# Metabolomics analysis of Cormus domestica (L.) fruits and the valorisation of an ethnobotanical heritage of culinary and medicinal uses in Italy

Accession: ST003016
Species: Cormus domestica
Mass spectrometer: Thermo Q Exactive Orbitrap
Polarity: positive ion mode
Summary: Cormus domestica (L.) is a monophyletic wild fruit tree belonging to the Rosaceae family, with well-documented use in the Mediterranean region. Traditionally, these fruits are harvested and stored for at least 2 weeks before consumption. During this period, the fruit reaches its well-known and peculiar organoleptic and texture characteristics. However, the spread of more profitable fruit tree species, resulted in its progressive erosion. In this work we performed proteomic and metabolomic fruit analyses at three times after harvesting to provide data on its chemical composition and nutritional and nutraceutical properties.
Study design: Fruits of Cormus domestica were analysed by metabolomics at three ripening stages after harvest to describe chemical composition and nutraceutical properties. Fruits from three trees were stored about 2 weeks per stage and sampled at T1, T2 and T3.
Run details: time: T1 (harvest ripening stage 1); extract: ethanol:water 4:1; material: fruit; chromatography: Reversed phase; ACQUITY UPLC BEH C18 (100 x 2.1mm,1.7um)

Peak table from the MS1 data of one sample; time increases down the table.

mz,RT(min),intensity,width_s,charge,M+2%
248.1490,6.14,1.4e6,3,-,-
401.2145,6.14,1.0e6,5,-,-
143.0337,6.14,1.2e6,10,-,-
357.1881,6.15,1.3e6,5,1,-
369.1882,6.15,1.3e6,5,1,-
197.0781,6.15,1.1e6,4,-,-
325.1619,6.17,2.6e6,11,-,-
173.9847,6.17,2.4e6,7,-,-
518.3986,6.17,1.0e6,3,2,-
387.1986,6.19,1.3e6,4,-,-
129.0908,6.20,2.6e6,4,-,-
183.1016,6.20,1.6e6,7,-,-
393.1880,6.20,9.9e5,3,-,-
195.1378,6.21,5.7e6,3,1,-
258.2062,6.21,3.5e6,3,1,-
230.1749,6.21,2.9e6,3,1,-
297.1672,6.21,1.0e6,6,-,-
134.9963,6.21,5.4e6,21,-,-
213.1483,6.21,3.7e6,3,1,-
267.1201,6.21,2.4e6,5,1,-
128.9795,6.21,1.1e6,126,-,-
257.1356,6.22,6.5e6,3,1,-
311.1463,6.22,6.3e6,4,1,-
143.0336,6.22,1.1e6,6,-,-
90.9765,6.22,1.0e6,43,-,-
211.0937,6.22,6.2e6,5,1,-
173.9847,6.22,2.5e6,2,-,-
252.1803,6.22,9.5e5,3,-,-
323.1462,6.23,2.7e6,4,1,-
217.1432,6.24,2.0e6,4,-,-
269.1357,6.24,1.1e6,5,-,-
253.1407,6.24,3.1e6,9,1,-
115.0388,6.24,1.2e6,4,-,-
203.1275,6.24,1.0e6,4,-,-
463.3250,6.25,7.0e6,3,1,4
287.1463,6.25,4.9e6,3,1,-
441.3431,6.25,3.0e6,3,1,-
229.1406,6.25,2.3e6,4,-,-
406.2171,6.25,1.2e6,3,2,-
403.7393,6.25,1.1e6,2,2,-
401.2143,6.26,1.2e6,5,1,-
277.1409,6.26,9.7e5,4,-,-
169.0857,6.27,3.4e6,4,1,-
167.1065,6.27,2.2e6,8,-,-
282.1910,6.27,9.7e5,3,-,-
249.1095,6.27,3.2e6,3,1,-
173.9847,6.27,2.6e6,6,-,-
337.1619,6.27,1.8e6,4,1,-
227.1277,6.27,1.7e6,7,1,-
395.2038,6.27,1.2e6,4,1,-
251.1251,6.28,3.0e6,8,1,-
115.0388,6.28,1.2e6,3,-,-
249.1458,6.28,1.1e6,3,-,-
153.1272,6.28,8.4e6,3,1,-
378.2362,6.28,2.0e6,2,-,-
293.1358,6.28,1.7e6,4,-,-
135.1166,6.28,1.6e6,4,-,-
487.2146,6.28,1.4e6,3,1,-
350.2171,6.28,1.1e6,3,-,-
356.2540,6.28,9.7e5,3,-,-
473.3395,6.29,7.3e6,2,2,-
417.1728,6.29,3.8e6,3,1,-
395.1909,6.29,1.7e6,3,1,38
484.3304,6.29,1.4e6,2,-,-
377.1804,6.29,1.3e6,3,-,-
233.1146,6.29,1.1e6,3,-,-
407.7921,6.29,3.5e6,2,2,-
295.1514,6.29,3.2e6,6,-,-
279.1565,6.29,1.6e6,10,1,-
209.1143,6.29,1.4e6,3,-,-
77.9412,6.30,1.1e6,1,-,-
396.8012,6.30,6.3e6,3,2,-
241.1043,6.30,1.0e6,3,-,-
306.2425,6.31,3.7e6,3,1,-
75.6104,6.31,1.2e6,2,-,-
372.2139,6.32,5.1e6,3,2,-
85.0636,6.32,2.4e6,3,-,-
370.7164,6.32,2.3e6,3,-,-
75.6113,6.32,1.8e6,2,-,-
78.0528,6.32,1.3e6,4,-,-
342.2454,6.32,1.2e6,3,-,-
763.4631,6.32,1.2e6,3,1,-
367.2187,6.32,9.8e6,3,2,-
371.2155,6.32,9.7e6,3,2,-
696.5377,6.32,7.0e6,3,1,10
77.9427,6.32,5.1e6,3,-,-
77.9414,6.32,3.9e6,4,-,-
373.2137,6.32,3.7e6,3,2,-
724.5692,6.32,3.5e6,4,1,-
717.4668,6.32,2.7e6,3,1,15
114.0913,6.32,2.4e6,3,-,-
366.7137,6.32,2.2e6,3,-,-
78.0542,6.32,1.9e6,4,-,-
382.7285,6.32,1.8e6,3,2,-
393.2260,6.32,1.7e6,4,-,-
369.2164,6.32,1.4e6,3,-,-
375.2411,6.32,1.1e6,3,2,-
195.1017,6.32,1.1e6,3,-,-
368.2190,6.33,4.0e6,3,2,-
75.4989,6.33,3.4e6,3,-,-
698.4853,6.33,2.7e6,3,2,-
191.1428,6.33,2.1e6,11,-,-
230.1385,6.33,1.9e6,3,-,-
769.4802,6.33,1.1e6,3,1,-
331.2550,6.33,1.3e6,3,-,-
235.0938,6.34,4.4e6,3,1,-
213.1119,6.34,3.5e6,3,1,-
167.1037,6.34,2.7e6,3,-,-
363.2439,6.34,2.0e6,4,-,-
369.7180,6.34,9.8e5,3,-,-
159.1166,6.34,2.9e6,5,-,-
396.2349,6.34,1.7e6,4,2,-
143.0336,6.35,1.0e6,4,-,-
177.1272,6.36,2.3e6,7,1,-
115.0388,6.36,1.2e6,4,-,-
425.7521,6.36,1.2e6,3,2,-
217.1197,6.36,1.6e6,6,-,-
428.2301,6.36,9.5e5,2,2,-
325.2272,6.37,4.0e6,3,1,-
332.2581,6.37,1.6e6,3,1,-
195.0986,6.37,1.1e6,4,-,-
153.1272,6.38,3.9e6,4,1,-
311.1462,6.38,3.9e6,4,1,-
141.0908,6.38,1.3e6,17,-,-
417.1728,6.38,1.0e6,4,-,-
436.2172,6.38,4.2e6,3,1,-
281.1721,6.38,2.3e6,3,1,-
401.1799,6.38,1.2e6,3,-,-
419.1906,6.38,1.0e6,3,-,-
441.1726,6.39,6.7e6,3,1,-
211.1328,6.39,1.4e6,4,-,-
383.1687,6.39,1.2e6,4,1,-
143.0336,6.39,1.0e6,3,-,-
295.1514,6.39,7.9e6,3,1,-
233.1144,6.39,1.7e6,3,-,-
325.1619,6.40,1.5e6,14,1,-
337.1618,6.40,1.4e6,6,-,-
493.1334,6.40,1.2e6,3,1,-
515.1154,6.40,1.2e6,3,1,-
209.0780,6.41,2.0e6,6,-,-
269.1358,6.41,1.3e6,13,-,-
115.0388,6.42,1.1e6,2,-,-
173.9847,6.43,2.7e6,6,-,-
281.1357,6.43,1.9e6,4,1,-
213.1455,6.43,1.3e6,3,-,-
209.1144,6.44,3.7e6,4,1,-
487.2144,6.44,2.0e6,6,1,-
428.2485,6.44,9.6e5,3,-,-
134.9963,6.44,5.7e6,17,-,-
433.2040,6.44,2.2e6,3,1,-
207.0987,6.44,1.1e6,10,-,-
397.1829,6.44,1.0e6,13,-,-
143.0335,6.45,1.1e6,3,-,-
265.1408,6.45,1.0e6,4,-,-
311.1462,6.45,3.5e6,3,-,-
369.1880,6.45,2.1e6,13,1,-
265.0228,6.45,1.7e6,14,-,-
329.2431,6.45,1.2e6,3,-,-
339.1411,6.46,2.5e6,4,1,-
447.7653,6.46,1.1e6,2,2,-
450.2432,6.46,1.1e6,2,2,-
293.1357,6.46,3.7e6,5,1,-
173.0780,6.46,1.0e6,14,-,-
323.1463,6.47,3.3e6,3,1,-
97.0283,6.47,2.4e6,19,-,-
211.0937,6.47,2.4e6,5,1,-
453.1727,6.47,2.1e6,3,1,-
233.1171,6.47,1.2e6,3,-,-
287.1018,6.47,1.1e6,4,-,-
283.1537,6.47,1.1e6,4,-,-
609.2302,6.48,2.5e6,3,1,-
181.1221,6.48,2.5e6,4,1,-
385.1830,6.48,1.3e6,13,1,-
143.0336,6.48,1.1e6,3,-,-
367.1724,6.48,9.5e5,14,-,-
518.8904,6.48,7.4e6,3,2,-
529.8814,6.48,6.5e6,3,2,-
540.8724,6.48,2.7e6,3,2,-
346.2628,6.48,1.2e6,3,3,-
215.1278,6.48,1.0e6,4,-,-
387.1986,6.49,9.7e5,6,-,-
249.1095,6.49,2.6e6,5,1,-
441.1727,6.49,2.2e6,4,1,-
297.1672,6.49,1.4e6,6,-,-
395.1909,6.50,8.3e6,3,1,4
464.3341,6.50,5.6e6,3,2,-
227.1276,6.50,4.5e6,5,1,-
377.1803,6.50,4.4e6,3,1,-
412.2173,6.50,3.6e6,3,1,-
359.1697,6.50,2.7e6,3,1,-
231.0499,6.50,1.6e6,3,-,-
433.1368,6.50,1.4e6,3,1,-
439.1548,6.50,1.0e6,3,-,-
453.3431,6.51,7.4e6,3,2,-
353.1932,6.51,1.1e6,5,-,-
436.2173,6.51,1.0e6,4,-,-
153.1272,6.51,3.7e6,4,1,-
173.9847,6.51,2.7e6,4,-,-
281.1721,6.51,1.9e6,5,1,-
283.1877,6.52,1.0e6,4,-,-
